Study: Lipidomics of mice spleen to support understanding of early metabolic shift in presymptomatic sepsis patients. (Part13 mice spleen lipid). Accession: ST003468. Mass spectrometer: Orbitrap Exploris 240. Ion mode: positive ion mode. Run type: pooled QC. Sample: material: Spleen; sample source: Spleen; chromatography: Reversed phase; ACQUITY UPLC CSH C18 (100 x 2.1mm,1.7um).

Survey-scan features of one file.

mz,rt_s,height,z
628.500,114,5.9e5,1
408.293,115,1.7e6,1
369.384,115,1.4e6,1
427.303,115,7.3e5,1
387.311,115,5.9e5,1
454.389,117,1.8e6,1
584.473,117,6.9e5,1
369.200,118,7.8e5,-
298.347,119,5.0e6,-
568.192,119,3.6e6,-
429.089,120,4.5e6,-
229.001,120,4.1e6,-
248.059,120,7.2e6,-
586.204,120,6.1e6,-
267.000,120,4.2e6,-
227.451,120,3.8e6,-
207.033,120,3.6e6,-
226.042,120,3.6e6,-
250.038,120,2.5e6,-
415.127,120,1.9e6,-
227.040,121,3.4e6,-
581.189,121,3.3e6,-
341.055,121,2.4e6,-
577.103,122,7.3e6,1
268.979,122,5.8e6,-
482.324,122,3.8e6,-
518.368,123,2.8e6,-
270.315,125,1.0e6,-
597.116,126,4.4e6,-
598.117,126,3.1e6,1
525.095,126,1.6e6,-
524.097,126,1.4e6,-
542.122,126,1.3e6,-
579.104,126,1.9e6,-
561.053,126,7.0e5,-
452.394,126,6.6e5,-
481.157,126,6.5e5,-
545.079,126,5.7e5,-
224.128,127,9.6e5,-
568.155,127,8.1e5,1
642.174,127,6.5e5,-
480.157,128,1.6e6,-
892.440,128,9.4e5,-
893.441,128,9.1e5,1
780.191,128,5.4e5,-
690.533,129,2.8e6,-
690.140,129,1.5e6,1
632.151,129,1.1e6,-
580.105,129,9.4e5,-
897.394,129,8.6e5,-
483.226,129,7.4e5,1
524.371,129,7.3e5,-
499.189,129,5.4e5,-
913.369,129,5.2e5,1
692.533,129,4.6e6,1
515.396,130,5.3e6,2
415.237,130,4.8e6,1
685.577,130,3.0e6,-
713.511,130,2.7e6,1
735.485,130,1.4e6,1
373.081,130,1.3e6,1
714.473,130,1.2e6,1
1037.772,130,9.2e5,-
680.535,130,9.2e5,-
762.504,130,8.6e5,-
712.515,130,6.3e5,-
729.536,130,5.6e5,1
369.240,130,5.4e5,-
313.274,131,2.0e6,1
331.284,131,1.8e6,1
685.520,131,1.5e6,1
683.543,131,1.5e6,1
669.156,131,9.5e5,1
797.476,131,7.7e5,1
399.259,131,6.0e5,-
371.240,131,5.5e5,-
447.099,131,7.1e6,1
707.503,131,2.9e6,1
429.089,131,2.7e6,1
241.074,131,1.3e6,-
631.174,131,6.7e5,-
706.507,131,6.3e5,-
630.173,132,9.8e5,-
597.116,133,4.5e6,1
714.605,133,1.4e6,1
617.142,133,1.3e6,1
742.636,133,1.1e6,-
533.280,133,7.9e5,-
228.196,133,2.7e6,1
408.308,133,2.0e6,1
581.104,133,7.1e5,-
642.174,133,6.7e5,-
579.426,133,5.2e5,2
476.217,134,6.6e6,1
505.087,134,3.5e6,-
375.095,134,2.6e6,1
431.384,134,2.4e6,1
506.087,134,1.9e6,1
431.159,134,1.7e6,1
445.400,134,9.2e5,-
250.178,134,6.9e5,-
285.010,134,6.5e5,-
424.283,134,5.4e5,-
459.416,135,2.1e6,1
490.233,135,9.8e5,1
575.105,135,8.8e5,-
226.180,135,6.3e5,-
267.001,135,5.1e5,-
711.070,136,7.7e5,1
732.188,136,7.2e5,1
658.205,136,6.1e5,1
718.172,137,2.8e6,1
561.053,137,1.9e6,1
582.172,137,1.4e6,1
545.079,137,1.3e6,1
595.137,137,5.7e5,1
568.155,137,7.3e6,1
521.116,137,7.3e5,-
489.056,137,5.9e5,1
522.204,138,6.3e5,1
445.120,139,4.2e6,1
494.173,139,1.5e6,1
477.146,139,6.9e5,1
874.483,140,7.3e5,1
466.329,141,1.1e6,1
480.157,141,3.7e6,1
547.083,141,1.9e6,1
424.415,141,1.4e6,1
704.193,142,5.2e6,1
463.131,142,4.4e6,1
687.166,142,9.0e5,1
669.156,142,8.9e5,1
732.224,142,8.0e5,1
415.037,142,7.4e5,1
630.173,142,5.2e5,1
760.255,143,8.5e5,1
579.105,143,2.3e6,1
466.425,143,7.4e5,1
431.068,143,6.3e5,1
597.116,144,5.3e6,1
357.049,145,1.9e6,1
718.172,145,1.8e6,1
540.148,145,1.2e6,1
746.203,145,9.5e5,1
359.028,145,8.3e5,1
711.070,145,5.6e5,1
596.223,146,3.8e6,1
299.062,146,2.9e6,-
431.384,146,1.9e6,1
228.196,146,1.6e6,1
568.192,146,8.5e5,1
489.146,146,7.9e5,1
433.084,146,7.7e5,1
610.239,146,7.2e5,1
241.074,146,6.1e5,-
300.061,146,5.8e5,-
244.191,146,5.7e5,-
559.131,146,5.1e6,1
575.105,146,3.4e6,1
459.416,146,2.0e6,1
445.400,146,5.5e5,1
484.436,148,8.7e5,1
704.193,150,3.1e6,1
642.174,152,9.3e5,1
614.143,153,5.4e6,1
597.116,153,4.1e6,1
469.081,156,5.9e6,1
485.055,156,1.7e6,1
547.402,156,8.0e5,1
429.089,156,5.5e6,1
464.126,156,4.2e6,1
431.068,156,8.0e5,1
340.394,158,5.2e5,1
519.139,159,3.6e6,1
704.193,159,1.9e6,-
706.192,159,9.7e5,1
461.115,159,6.9e5,1
410.399,160,1.9e6,1
690.140,161,1.8e6,1
297.279,164,6.4e5,1
530.376,164,9.4e5,1
614.179,164,7.5e5,1
582.207,168,3.3e6,1
357.049,168,5.5e5,1
519.139,168,3.7e6,1
559.131,168,1.3e6,1
575.105,168,1.1e6,1
614.143,171,1.9e6,1
704.192,171,1.4e6,1
765.160,172,7.1e5,-
778.212,172,5.0e5,-
688.161,173,2.6e6,-
673.242,174,3.1e6,-
359.028,175,7.3e6,-
578.126,175,3.7e6,-
227.451,175,3.4e6,-
643.210,175,2.9e6,-
248.059,175,5.7e6,-
642.210,175,3.4e6,-
577.126,176,5.1e6,-
375.096,176,5.0e6,-
281.052,176,3.9e6,-
655.205,176,3.2e6,-
227.022,177,7.4e6,-
268.978,177,6.8e6,-
207.033,177,5.2e6,-
315.093,177,3.1e6,-
652.123,177,4.9e6,-
685.258,177,3.3e6,-
684.258,179,4.8e6,-
643.210,179,1.7e6,-
661.223,179,1.4e6,-
766.158,180,1.4e6,-
443.268,181,8.5e5,-
588.418,182,3.2e6,1
579.105,182,2.0e6,-
597.117,182,1.8e6,-
515.329,182,1.7e6,-
580.106,182,1.4e6,-
617.141,183,3.1e6,1
704.191,183,1.6e6,1
581.105,183,8.6e5,-
642.174,183,1.2e6,-
760.256,183,8.9e5,-
732.223,183,6.3e5,-
854.211,183,6.2e5,-
660.487,184,6.0e5,-
855.210,184,5.8e5,-
688.162,185,6.7e6,1
671.135,185,4.7e6,1
778.212,185,1.7e6,1
653.124,185,1.5e6,1
716.192,185,9.1e5,1
744.225,185,7.4e5,-
745.225,185,6.2e5,-
582.207,186,1.5e6,-
559.131,186,9.4e5,-
637.468,186,7.3e5,2
584.207,186,5.3e5,-
575.106,186,5.1e5,-
792.191,187,1.1e6,1
820.221,187,9.7e5,-
834.275,187,5.8e5,1
764.159,187,6.5e6,1
730.123,187,1.1e6,1
615.456,187,7.8e5,2
994.491,187,5.8e5,1
729.123,188,1.2e6,-
371.241,188,6.5e5,-
768.578,188,5.8e5,-
464.162,188,5.1e5,-
739.606,189,5.3e6,1
557.443,189,4.7e6,2
443.268,189,4.0e6,1
741.641,189,3.5e6,-
769.574,189,3.0e6,1
763.566,189,2.9e6,1
359.316,189,2.7e6,1
840.157,189,2.5e6,1
746.595,189,2.2e6,-
341.305,189,2.2e6,1
736.597,189,2.1e6,2
791.547,189,1.8e6,1
770.535,189,1.7e6,1
741.580,189,1.6e6,1
818.566,189,1.5e6,-
397.272,189,1.4e6,1
1121.865,189,8.4e5,-
853.538,189,7.9e5,1
785.598,189,7.3e5,1
427.290,189,6.6e5,-
762.570,189,5.9e5,-
825.535,189,5.6e5,-
503.327,189,5.4e5,-
704.191,190,8.2e5,-
760.647,190,6.2e5,-
593.443,190,5.0e5,2
706.170,190,1.2e6,-
707.172,190,8.9e5,1
431.068,191,2.7e6,-
373.081,191,1.8e6,1
357.049,191,1.7e6,1
695.096,191,1.0e6,-
770.667,191,8.5e5,1
798.699,191,8.5e5,1
511.257,191,8.5e5,-
718.172,191,6.8e5,-
597.116,192,4.3e6,1
579.105,192,2.3e6,-
580.106,192,1.6e6,-
672.243,192,1.1e6,-
642.174,192,4.4e6,1
658.226,192,2.3e6,-
656.190,192,1.4e6,1
571.429,192,6.9e5,-
635.072,192,5.6e5,-
716.400,192,5.2e5,-
649.124,193,1.5e6,-
633.147,193,1.2e6,-
581.105,193,1.1e6,-
359.028,194,3.5e6,1
564.251,194,3.5e6,1
543.133,194,1.6e6,-
281.053,194,1.2e6,-
462.147,194,9.3e5,-
203.081,194,9.3e5,-
536.220,194,7.9e5,-
281.044,194,6.2e5,-
854.209,194,6.0e5,-
635.128,194,4.5e6,1
651.101,194,2.3e6,1
672.218,194,1.8e6,1
203.086,194,1.8e6,-
549.416,194,8.5e5,-
527.160,194,5.8e5,-
468.390,194,5.2e5,-
658.202,195,4.7e6,-
659.204,195,3.8e6,1
686.235,195,3.2e6,1
391.284,195,3.1e6,1
523.096,195,3.0e6,1
595.134,195,3.0e6,1
579.196,195,9.6e5,-
413.266,195,7.8e5,-
341.019,195,6.3e5,-
563.074,195,5.9e5,-
537.148,196,4.8e6,-
559.131,196,3.4e6,1
464.374,196,2.0e6,1
539.148,196,1.6e6,1
536.165,196,1.3e6,-
621.101,196,9.2e5,-
415.037,196,4.9e6,1
582.208,196,4.1e6,1
575.105,196,2.9e6,1
834.274,196,7.9e5,1
580.193,196,7.6e5,-
507.103,197,7.2e6,1
431.068,197,3.7e6,1
596.223,197,2.7e6,1
506.085,197,9.7e5,-
806.245,197,7.1e5,1
283.030,197,5.7e5,-
684.257,198,2.6e6,1
672.243,198,1.8e6,1
505.086,198,1.7e6,-
642.210,198,1.5e6,1
241.074,198,1.2e6,-
552.161,198,8.0e5,1
634.189,198,6.0e5,-
792.191,198,5.9e5,-
224.063,198,5.7e5,-
489.055,198,5.2e5,-
688.161,198,4.5e6,1
633.150,198,3.7e6,1
649.124,198,3.1e6,1
764.159,198,2.6e6,1
671.135,198,7.5e5,1
444.405,199,6.0e6,1
416.373,199,5.5e6,1
259.190,199,3.7e6,1
430.389,199,2.6e6,1
409.271,199,2.4e6,1
241.180,199,7.9e5,-
840.157,200,2.9e6,-
841.158,200,2.6e6,1
763.605,200,6.4e5,1
388.342,200,5.6e5,-
896.220,201,1.5e6,1
868.188,201,7.0e5,1
690.140,201,2.3e6,1
588.447,201,6.9e5,1
838.179,201,6.5e5,1
653.125,202,8.5e5,-
778.212,203,5.5e6,1
524.130,203,1.6e6,1
613.144,203,1.0e6,-
674.287,203,5.7e5,1
806.243,204,1.1e6,-
452.446,204,1.0e6,1
807.244,204,9.1e5,1
582.172,204,6.0e5,1
598.112,204,5.6e5,-
834.275,204,5.4e5,-
835.275,205,5.2e5,1
506.209,205,3.1e6,1
499.107,205,1.2e6,1
633.148,206,5.0e6,1
461.151,206,3.6e6,1
649.124,206,3.6e6,1
298.082,206,3.4e6,-
239.095,206,2.1e6,1
281.051,206,1.9e6,1
299.078,206,1.9e6,1
482.173,206,1.8e6,1
221.084,206,1.6e6,-
301.058,206,9.7e5,-
375.095,206,9.6e5,-
642.210,206,8.0e5,1
362.298,207,6.9e6,2
